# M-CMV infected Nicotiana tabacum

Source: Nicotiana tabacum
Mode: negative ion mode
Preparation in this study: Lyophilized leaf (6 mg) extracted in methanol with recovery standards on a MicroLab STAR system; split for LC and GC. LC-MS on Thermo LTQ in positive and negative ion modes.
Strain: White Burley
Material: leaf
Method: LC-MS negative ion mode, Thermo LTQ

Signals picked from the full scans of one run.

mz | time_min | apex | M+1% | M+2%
831.6 | 5.47 | 4.2e4 | 60 | -
775.3 | 5.47 | 3.3e4 | 44 | -
242.3 | 5.47 | 1.2e4 | 27 | -
709.6 | 5.47 | 1.1e4 | 50 | -
299.5 | 5.47 | 8.6e3 | - | -
707.6 | 5.47 | 7.0e3 | 66 | -
641.6 | 5.48 | 1.5e4 | 47 | -
339.4 | 5.48 | 1.3e5 | 24 | -
279.3 | 5.48 | 1.1e5 | 19 | -
483.4 | 5.48 | 4.2e4 | 27 | -
400.8 | 5.48 | 2.0e4 | 19 | -
457.5 | 5.48 | 1.5e4 | 32 | -
394.4 | 5.48 | 1.1e4 | - | -
784.7 | 5.48 | 6.8e3 | 58 | -
655.6 | 5.49 | 2.5e4 | 45 | -
712.0 | 5.49 | 2.4e4 | - | -
401.1 | 5.49 | 1.5e4 | 25 | -
337.4 | 5.49 | 1.4e4 | - | -
555.5 | 5.49 | 1.4e4 | - | -
783.7 | 5.49 | 8.3e3 | - | -
369.4 | 5.50 | 6.5e3 | - | -
675.4 | 5.51 | 8.1e4 | 32 | 10
669.6 | 5.51 | 5.5e4 | 39 | -
471.4 | 5.51 | 3.0e4 | 32 | -
751.5 | 5.51 | 1.5e4 | 60 | -
485.5 | 5.51 | 1.1e4 | - | -
738.7 | 5.51 | 7.0e3 | - | -
291.4 | 5.51 | 6.7e3 | - | -
297.4 | 5.51 | 3.7e4 | 16 | -
571.5 | 5.51 | 1.5e4 | 18 | -
367.5 | 5.51 | 8.7e3 | - | -
267.4 | 5.51 | 6.8e3 | - | -
765.7 | 5.51 | 5.9e3 | 63 | -
683.7 | 5.52 | 7.0e4 | 38 | -
205.2 | 5.52 | 2.8e4 | 16 | -
750.7 | 5.52 | 1.0e4 | - | -
797.5 | 5.52 | 1.0e4 | 53 | 25
758.1 | 5.52 | 5.7e3 | - | -
712.6 | 5.53 | 1.2e5 | 40 | 11
483.4 | 5.53 | 5.2e4 | 29 | -
